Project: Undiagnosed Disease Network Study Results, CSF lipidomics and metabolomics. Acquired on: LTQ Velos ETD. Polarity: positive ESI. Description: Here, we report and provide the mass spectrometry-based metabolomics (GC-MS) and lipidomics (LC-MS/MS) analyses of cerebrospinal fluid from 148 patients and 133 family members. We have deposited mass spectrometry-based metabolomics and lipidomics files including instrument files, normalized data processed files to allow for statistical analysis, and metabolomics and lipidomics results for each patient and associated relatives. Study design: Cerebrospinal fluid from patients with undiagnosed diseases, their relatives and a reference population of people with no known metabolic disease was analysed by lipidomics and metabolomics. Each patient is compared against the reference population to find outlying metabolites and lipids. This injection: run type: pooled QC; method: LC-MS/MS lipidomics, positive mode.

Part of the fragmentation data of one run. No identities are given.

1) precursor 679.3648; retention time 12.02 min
# Mass	Relative
463.1532	157
493.3472	146
521.1631	110
547.4594	85
549.3408	197
597.4296	185
603.3819	193
619.5379	330
621.1586	278
633.4302	100
634.9892	137
646.8620	93
661.5704	563
662.5574	999

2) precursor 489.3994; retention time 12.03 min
# Mass	Relative
136.1064	43
162.1111	199
163.0955	47
163.1172	678
164.1012	51
191.1124	81
204.0997	55
205.1058	999
206.1118	978
223.1387	640
428.3730	50
429.3791	194
471.3929	41

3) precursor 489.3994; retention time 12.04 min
# Mass	Relative
163.1874	44
205.1646	262
206.1418	214
222.1900	83
223.1635	999
428.4497	81
429.3946	230
456.4128	300
457.3682	784
470.4434	137
471.4238	185

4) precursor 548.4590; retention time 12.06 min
# Mass	Relative
329.1721	110
399.0671	122
403.1815	112
437.3167	168
461.3208	114
485.1852	113
489.3194	451
490.4048	680
491.3080	170
494.3817	115
512.4161	320
513.3616	184
530.4146	832
531.4422	999

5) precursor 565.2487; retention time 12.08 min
# Mass	Relative
215.1119	44
241.2035	48
271.1690	113
279.0844	57
335.1331	182
453.0505	73
509.1646	999
565.2565	87

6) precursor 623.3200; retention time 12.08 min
# Mass	Relative
147.1173	20
148.1205	10
244.9980	17
295.1111	8
296.1140	6
377.0925	13
378.0965	15
379.0982	8
433.1555	47
434.1587	137
435.1613	123
511.1868	8
567.2606	14
623.3182	999

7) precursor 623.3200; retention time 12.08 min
# Mass	Relative
242.1993	49
271.1804	65
272.2314	83
273.2383	57
335.1817	57
336.2322	96
337.1967	84
434.1945	65
459.3693	46
510.2525	140
511.2331	292
566.3442	250
567.2862	999

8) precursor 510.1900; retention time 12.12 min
# Mass	Relative
223.0526	188
224.0557	160
237.0800	999
238.0806	346
239.0765	790
279.1143	50
280.1178	76
453.1221	47
454.1276	214
510.1897	512

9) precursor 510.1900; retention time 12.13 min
# Mass	Relative
237.1683	115
238.0590	52
239.0684	97
454.2168	154
461.0804	999

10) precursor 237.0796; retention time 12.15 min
# Mass	Relative
104.1340	293
123.1353	124
152.1657	109
163.2098	79
167.2045	71
175.1498	61
179.1778	375
181.1450	74
191.2283	145
195.2142	114
201.1807	185
209.2128	105
219.2416	999
220.1899	116

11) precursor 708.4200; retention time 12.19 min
# Mass	Relative
612.4081	226
621.4249	173
622.4986	188
623.2823	636
624.1278	389
626.0662	180
627.1234	167
645.1188	159
648.3237	419
649.2372	424
650.4049	402
689.3013	385
690.4556	611
691.4315	999

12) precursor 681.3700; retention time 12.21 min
# Mass	Relative
317.3196	108
551.3102	103
561.3082	74
593.3540	72
596.0963	102
597.1763	153
607.3718	81
621.3037	280
622.3975	124
623.4384	192
637.3559	104
663.3528	330
664.4726	179
673.2063	999

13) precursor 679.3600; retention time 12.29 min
# Mass	Relative
528.9897	64
549.2036	107
591.3320	108
594.1994	69
595.0311	54
618.6019	70
619.3531	206
621.2953	135
622.3679	56
635.2268	92
643.2586	59
661.3601	502
662.4302	999
671.2384	61

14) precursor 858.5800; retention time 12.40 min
# Mass	Relative
667.2761	239
710.2424	232
728.8108	271
757.3395	256
760.1989	298
772.9479	999
774.0732	406
798.1046	468
800.4257	393
802.3862	405
819.5933	371
822.0985	220
840.3685	858
841.3134	673

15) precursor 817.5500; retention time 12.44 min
# Mass	Relative
632.2806	85
688.3392	999
744.3969	637
757.2026	41
799.6304	95
800.5510	273

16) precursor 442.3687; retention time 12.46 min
# Mass	Relative
257.1039	115
311.1805	153
312.6976	350
313.3382	553
357.1535	281
368.3640	294
369.2287	999
382.2644	374
383.2246	217
384.2709	142
399.2992	107
407.2514	146
424.3889	283
425.3394	656

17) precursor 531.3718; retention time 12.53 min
# Mass	Relative
341.2447	113
401.2466	189
445.8940	177
447.0289	130
455.3125	127
457.1740	139
471.2283	611
473.3352	369
487.1923	121
488.4494	138
503.5300	123
513.3376	999
514.3063	291
522.6250	145

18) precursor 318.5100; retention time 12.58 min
# Mass	Relative
97.0900	82
99.0408	172
113.1057	62
126.9203	62
143.0670	69
155.2041	68
157.1250	309
169.1070	126
203.1636	58
261.1079	75
263.1210	74
267.2213	61
300.1745	220
301.1153	999

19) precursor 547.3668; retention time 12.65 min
# Mass	Relative
241.1295	51
285.1812	51
399.2763	46
417.3412	114
459.1866	109
487.2279	225
489.3297	224
501.2983	46
503.1256	80
511.2198	92
528.7618	123
529.5092	648
530.3935	999
538.6714	56

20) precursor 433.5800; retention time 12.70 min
# Mass	Relative
133.0894	999
372.6838	98
377.1836	162
402.1740	95
415.4978	160

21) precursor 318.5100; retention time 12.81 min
# Mass	Relative
95.1313	125
99.1339	149
113.0707	74
123.1075	64
143.0549	75
157.0410	362
169.1137	107
191.1618	83
233.1033	61
259.0724	75
263.0924	145
283.0434	125
300.1245	183
301.1115	999

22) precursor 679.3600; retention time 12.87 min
# Mass	Relative
435.2390	54
561.1934	53
594.1442	91
594.9936	101
603.4652	51
605.4041	80
606.2424	45
619.2773	138
621.3450	137
635.1950	80
649.1404	64
661.2776	370
662.4003	999
670.2599	68

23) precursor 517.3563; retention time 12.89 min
# Mass	Relative
385.2463	131
387.2419	228
419.2246	384
429.2038	133
431.7502	143
443.3354	141
457.2048	342
459.2337	304
461.3263	762
473.2115	188
475.2321	999
485.4382	206
499.2911	648
500.3571	282

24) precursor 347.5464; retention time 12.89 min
# Mass	Relative
235.0526	778
291.1154	999

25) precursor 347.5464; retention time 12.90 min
# Mass	Relative
235.1664	55
291.1310	999
292.1341	151
329.2165	62
330.2209	42

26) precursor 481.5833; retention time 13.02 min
# Mass	Relative
120.0983	48
121.0879	247
181.1034	999
448.7961	213

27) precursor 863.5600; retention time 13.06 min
# Mass	Relative
564.1927	436
693.7524	297
745.4312	322
778.5223	312
779.2275	249
781.1479	270
781.9949	329
803.3120	482
803.9880	346
804.9614	358
805.6210	434
807.5312	320
845.3133	999
846.6069	561

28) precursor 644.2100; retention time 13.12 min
# Mass	Relative
223.2149	120
225.0480	77
355.0271	127
357.0824	166
371.1124	159
373.1797	170
447.0882	268
459.0262	91
559.0536	116
584.3515	98
595.1260	999
609.2828	127
626.4619	164
627.4573	599

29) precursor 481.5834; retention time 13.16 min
# Mass	Relative
120.0811	110
121.0873	808
181.1087	999

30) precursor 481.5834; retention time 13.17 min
# Mass	Relative
120.1146	50
121.0544	232
181.0997	928
182.1173	42
423.3734	46
448.6682	74
449.5435	999
463.3218	113
464.2404	43

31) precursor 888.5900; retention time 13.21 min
# Mass	Relative
745.3588	72
761.2986	90
770.2688	83
800.4071	121
802.9783	126
803.9662	130
825.0433	122
828.3651	165
829.9852	85
852.2404	72
869.3245	123
870.5459	260
871.4530	71
888.5847	999

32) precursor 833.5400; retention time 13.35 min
# Mass	Relative
298.9799	999
401.2242	293
489.2060	844
533.2640	493
563.3329	335
581.3301	337
607.3724	434
625.2862	351
648.3195	359
689.4906	771
748.2624	295
773.2797	235
815.5143	491
816.6607	669

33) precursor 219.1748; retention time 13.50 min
# Mass	Relative
107.1467	7
123.0902	15
149.1377	8
159.0546	63
161.1546	27
162.1394	13
163.1773	21
173.0536	10
175.1076	9
177.2016	41
191.1381	32
201.1584	92
203.1200	162
219.1768	999

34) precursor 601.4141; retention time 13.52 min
# Mass	Relative
545.3168	999
584.4353	45
592.9783	60

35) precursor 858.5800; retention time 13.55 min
# Mass	Relative
303.2177	410
304.9883	799
598.4911	999
708.9573	367
714.9976	550
773.1533	645
798.6599	645
799.5037	854
800.4734	463
802.3833	426
822.5960	437
823.5210	380
830.6945	370
840.5303	760

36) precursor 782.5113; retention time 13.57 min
# Mass	Relative
219.1751	999
260.1654	498
303.1716	235
346.1774	353

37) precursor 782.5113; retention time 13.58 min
# Mass	Relative
260.1608	338
303.1495	78
346.1472	312
564.3264	999

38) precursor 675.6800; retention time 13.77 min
# Mass	Relative
184.0739	999
185.0775	221
186.0792	74
338.3428	59
412.3475	42
589.7643	41

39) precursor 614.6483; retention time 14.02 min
# Mass	Relative
194.1295	49
237.0589	757
315.3707	40
415.1909	159
529.2763	53
554.1164	43
555.0860	60
556.5121	291
596.4243	108
597.3947	999

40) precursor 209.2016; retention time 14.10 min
# Mass	Relative
121.1141	61
139.1131	181
149.1313	481
151.1585	83
152.1496	184
153.1641	43
167.1100	364
182.2104	360
191.0597	999
192.1630	150

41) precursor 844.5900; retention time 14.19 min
# Mass	Relative
369.3715	194
408.3883	212
449.2129	247
551.2943	211
626.3560	430
644.4472	451
658.4480	301
682.6259	255
703.5396	158
712.4683	255
729.3378	304
787.6273	636
788.5797	999
826.8400	400

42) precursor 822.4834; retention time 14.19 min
# Mass	Relative
386.0936	26
518.2234	11
548.2789	18
604.3121	221
766.4434	230
822.4890	999

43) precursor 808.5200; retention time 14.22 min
# Mass	Relative
152.0072	89
153.0111	8
219.1749	46
220.1783	33
241.1569	43
242.1604	32
370.1749	160
371.1780	154
372.1806	54
588.3431	36
589.3457	122
590.3486	93
808.5162	999

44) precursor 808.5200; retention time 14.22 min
# Mass	Relative
241.1734	65
370.2185	349
371.1926	342
372.1588	107
588.3596	333
589.4000	999
590.3772	613

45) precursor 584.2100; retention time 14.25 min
# Mass	Relative
237.0802	999
238.0807	314
239.0768	544
311.0988	42
313.0963	64

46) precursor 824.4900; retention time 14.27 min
# Mass	Relative
386.2078	65
387.2578	99
388.1465	53
604.3957	226
605.3949	957
606.3123	999
766.3882	158
767.5549	983
768.5387	659

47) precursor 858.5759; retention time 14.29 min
# Mass	Relative
219.1749	999
386.1401	172
404.1489	265
422.1170	461
440.1285	182
518.2875	58
604.3068	242
622.3193	305
640.2609	65
822.4717	234
840.4878	358

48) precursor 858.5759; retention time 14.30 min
# Mass	Relative
422.1042	233
604.3463	186
640.2935	999
773.2649	65
822.5139	253
840.5038	126
841.5533	54

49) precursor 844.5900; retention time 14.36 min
# Mass	Relative
408.2299	515
626.3593	682
644.4559	440
671.7679	413
728.5093	456
732.4594	385
760.2972	474
781.3062	999
784.4396	628
788.2997	541
796.6935	624
800.2770	510
826.6453	770
827.8606	490

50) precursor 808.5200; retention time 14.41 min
# Mass	Relative
152.0071	67
153.0114	5
219.1751	34
220.1783	20
241.1569	31
242.1605	25
370.1747	120
371.1780	122
372.1802	41
588.3433	24
589.3453	94
590.3480	87
808.5157	999

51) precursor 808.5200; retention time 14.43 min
# Mass	Relative
241.2056	69
242.2383	41
370.2148	321
371.1556	415
372.1790	213
588.3895	266
589.3553	911
590.3686	999
623.5328	77
696.4390	58
723.4373	54
751.3796	83
752.4836	445
790.2043	43

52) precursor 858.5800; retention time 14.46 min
# Mass	Relative
640.3279	481
708.8715	500
730.4750	356
752.1747	404
757.2427	377
773.0339	945
776.5212	785
798.4581	999
799.3667	523
801.4331	652
802.5964	460
822.3046	996
840.4965	908
841.1743	360

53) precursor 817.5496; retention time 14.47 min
# Mass	Relative
179.1038	41
203.0670	61
219.1310	999
576.1484	74
632.2490	109
688.2932	266
742.7975	54
744.2871	785

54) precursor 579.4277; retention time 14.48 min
# Mass	Relative
100.0527	46
115.0726	57
133.0865	103
149.9632	53
194.0966	199
209.2686	51
217.0090	49
237.1028	999
273.1955	54
337.7452	58
481.3177	53

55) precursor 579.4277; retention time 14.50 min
# Mass	Relative
237.1755	309
494.0320	151
494.9265	158
497.0781	143
503.3095	123
518.9803	319
520.0218	194
521.2846	624
535.2278	110
543.4671	111
561.2473	578
562.2293	138
571.0109	999
571.8447	113

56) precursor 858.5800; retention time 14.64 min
# Mass	Relative
537.2321	193
548.4901	211
696.7680	215
754.9598	224
773.1981	489
774.2061	314
782.3044	232
798.6530	271
799.6295	321
812.6487	287
815.1819	186
840.3989	473
841.2687	442
858.5894	999

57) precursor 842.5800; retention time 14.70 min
# Mass	Relative
430.2562	253
479.2603	492
480.2573	295
533.0609	373
757.1521	541
758.1807	127
779.2925	118
780.3015	113
782.7150	206
783.6735	220
806.6652	168
824.3234	386
825.4660	232
842.5872	999

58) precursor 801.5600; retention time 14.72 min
# Mass	Relative
203.1081	66
219.1451	999
728.5891	84
741.2493	51
743.2531	44
782.6320	53
783.2609	45
783.9105	120
784.5403	438

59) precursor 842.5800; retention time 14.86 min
# Mass	Relative
451.3737	198
479.3318	999
480.3159	577
481.3878	332
482.4473	232
757.5298	946
758.3238	386
782.3497	752
784.3804	189
798.3379	309
799.3585	192
806.3583	241
824.3784	361
825.2721	221

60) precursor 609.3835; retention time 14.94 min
# Mass	Relative
90.0215	58
135.0806	195
184.0740	50
260.2241	62
274.7300	54
307.1099	231
363.1732	999
419.2344	175
425.4940	58
428.9439	54
437.3308	60
549.3010	59
559.6575	57
588.6808	58

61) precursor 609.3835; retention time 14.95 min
# Mass	Relative
363.1969	122
419.1853	668
475.3362	999
521.4316	76
524.1806	93
549.1486	384
550.7378	107
551.4305	240
553.3263	222
573.1948	112
590.3941	90
591.3661	306
592.5309	169
600.5507	79

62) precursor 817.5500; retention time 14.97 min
# Mass	Relative
219.1197	182
371.1087	70
470.2410	231
526.2500	360
582.4454	170
632.3278	280
687.8036	139
688.4308	999
744.5193	144
757.3495	68
772.5558	111
798.9425	86
799.8762	161
800.6526	282

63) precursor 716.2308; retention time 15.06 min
# Mass	Relative
149.0454	82
221.0856	42
223.0645	128
225.0437	65
237.0803	601
266.9998	145
281.0521	245
285.0105	226
299.0627	164
341.0187	479
355.0710	999
359.0299	323
371.1033	44
429.0897	155

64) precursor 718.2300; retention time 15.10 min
# Mass	Relative
355.0518	49
357.1650	51
371.1177	84
373.1899	96
429.1049	135
430.1396	122
431.1016	305
445.0864	74
446.1257	76
447.1023	227
653.0701	87
669.0659	999
683.1943	426
700.8551	46

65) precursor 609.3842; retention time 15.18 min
# Mass	Relative
355.1179	611
479.2783	299
524.1268	394
524.9878	278
533.2128	227
535.3372	198
549.3207	852
550.1424	308
551.2168	559
565.3142	225
573.5016	233
590.8746	253
591.4976	802
592.4101	999

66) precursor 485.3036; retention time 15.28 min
# Mass	Relative
123.0414	393
137.0582	350
164.9217	598
181.0844	999
195.0988	429
209.0783	518
223.0956	522
253.1413	327
256.2639	722
267.1200	516
329.1732	385
353.1936	622
425.1801	600
433.4109	350

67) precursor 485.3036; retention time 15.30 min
# Mass	Relative
195.1203	244
339.1769	146
353.3145	226
355.1287	271
359.2295	150
365.2549	159
397.2401	189
411.1281	156
425.1811	715
427.2295	301
440.8051	191
467.2406	999
468.2591	378
476.9072	209

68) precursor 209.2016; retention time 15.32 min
# Mass	Relative
69.0090	44
113.0545	68
135.0460	64
139.1830	183
148.9954	440
151.1670	108
153.1583	157
163.1616	130
166.2146	46
167.0665	325
181.2251	50
182.1945	239
191.0964	999
192.1822	132

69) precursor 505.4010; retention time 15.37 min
# Mass	Relative
209.0292	58
323.1848	52
378.9463	55
386.9599	70
420.0177	80
442.0938	64
445.2947	77
447.1742	151
469.4415	61
470.1836	53
487.3333	295
488.3302	393
497.0405	999
498.2100	49

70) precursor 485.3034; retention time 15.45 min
# Mass	Relative
253.2518	262
353.1505	307
355.1772	248
359.1741	208
397.1171	194
400.9300	168
411.2101	188
425.2182	785
427.3212	333
441.2197	191
466.4783	364
467.3131	999
468.3418	390
476.0979	220

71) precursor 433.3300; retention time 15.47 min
# Mass	Relative
85.0746	362
99.0860	134
127.0948	552
141.0915	729
149.0047	282
275.0688	999
289.1053	971
293.1493	199
307.1791	198
320.9709	67
322.8260	73
373.2125	62
415.2106	142
416.3026	184

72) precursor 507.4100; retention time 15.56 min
# Mass	Relative
114.8755	105
164.9228	97
173.9514	311
240.9383	272
243.0171	157
351.9598	134
357.1492	416
380.3004	116
424.9870	191
444.0969	111
460.9464	142
472.6996	104
488.9498	999
489.9515	161

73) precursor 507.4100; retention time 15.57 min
# Mass	Relative
357.2349	118
377.2121	109
387.3554	139
395.3207	209
421.3023	108
447.2280	543
448.3891	484
449.2311	202
462.7187	244
464.4099	196
471.3010	189
472.1438	108
489.3336	999
490.2611	245

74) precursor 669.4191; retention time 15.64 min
# Mass	Relative
393.2618	58
410.1675	69
451.4250	58
469.3741	81
513.3867	63
539.7883	104
606.7901	147
609.2828	68
610.6096	74
611.4875	999
613.3835	121
625.4887	62
651.4702	182
652.5753	95

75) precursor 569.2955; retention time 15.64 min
# Mass	Relative
401.1082	193
457.1712	999
513.2341	153

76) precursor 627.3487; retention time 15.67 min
# Mass	Relative
341.2877	58
439.2733	62
453.2792	60
469.2964	999
497.2721	88
525.4227	70
539.2881	77
542.3221	58
545.1660	59
567.2285	90
569.2239	135
591.3176	60
609.2882	107
610.4219	71

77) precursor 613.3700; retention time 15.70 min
# Mass	Relative
444.1821	88
445.1849	106
499.2415	49
500.2448	468
501.2480	999
556.3080	52
557.3103	246

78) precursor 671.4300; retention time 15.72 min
# Mass	Relative
499.3069	79
541.2474	190
573.1760	65
586.0414	120
597.2941	80
610.5399	65
611.2646	370
612.4039	999
613.4140	165
615.4844	67
627.2734	126
639.4459	60
653.1904	266
654.5779	185

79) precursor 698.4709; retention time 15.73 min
# Mass	Relative
146.9822	207
514.4609	999
515.4641	709
638.4533	426
639.4573	347

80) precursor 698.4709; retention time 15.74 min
# Mass	Relative
611.4388	43
638.4807	999
639.4183	715

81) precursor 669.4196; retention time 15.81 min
# Mass	Relative
307.1676	203
325.1693	212
467.2953	225
539.3168	345
571.6042	396
583.8448	231
593.9657	218
595.2208	242
609.3152	999
611.4006	909
633.3026	335
650.9079	303
651.7930	382
652.4462	238

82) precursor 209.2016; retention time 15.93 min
# Mass	Relative
124.1086	93
139.1622	224
149.0301	617
151.1678	99
152.0929	197
163.1687	81
167.1874	370
182.1976	497
191.0821	999
192.2368	146

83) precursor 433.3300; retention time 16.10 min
# Mass	Relative
85.1122	383
141.1606	690
149.0457	187
275.0389	999
289.0864	836
293.1893	202
307.1721	235
320.9609	84
322.9816	50
373.1543	82
375.1903	63
377.2778	65
415.2873	210
416.2306	133

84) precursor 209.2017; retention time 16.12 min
# Mass	Relative
124.0831	67
135.1736	65
139.1251	228
149.0610	481
151.1211	98
152.0719	188
153.2016	101
167.1129	425
173.1703	56
191.0792	999
192.1905	126

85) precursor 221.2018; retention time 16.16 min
# Mass	Relative
133.1776	61
139.0701	51
161.1422	242
163.1850	208
165.2066	50
173.1262	72
175.1306	232
177.1433	151
179.1862	279
185.2296	55
193.1119	192
203.1057	999
204.0181	121

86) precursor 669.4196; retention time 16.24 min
# Mass	Relative
425.4301	46
483.3090	44
571.6157	42
609.3773	81
611.4631	999

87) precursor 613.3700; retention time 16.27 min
# Mass	Relative
444.1812	78
445.1848	87
499.2422	53
500.2447	471
501.2480	999
556.3076	47
557.3102	275

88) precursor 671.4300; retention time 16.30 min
# Mass	Relative
367.0907	43
586.1672	61
611.3982	185
612.4225	999
613.3852	272
615.3188	53
653.1603	176

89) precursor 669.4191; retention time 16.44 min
# Mass	Relative
309.2730	62
327.1741	53
381.3217	83
467.3635	69
481.4584	56
539.4047	54
548.3100	61
569.1093	84
587.2285	49
609.1167	221
611.4472	999
623.6749	66
634.5992	50
651.6666	73

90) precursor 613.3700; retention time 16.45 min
# Mass	Relative
444.1815	74
445.1847	102
499.2419	50
500.2448	470
501.2481	999
556.3084	51
557.3104	274

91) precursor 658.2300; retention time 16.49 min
# Mass	Relative
163.0610	64
237.0801	999
238.0807	295
239.0767	405
311.0990	53
313.0966	44
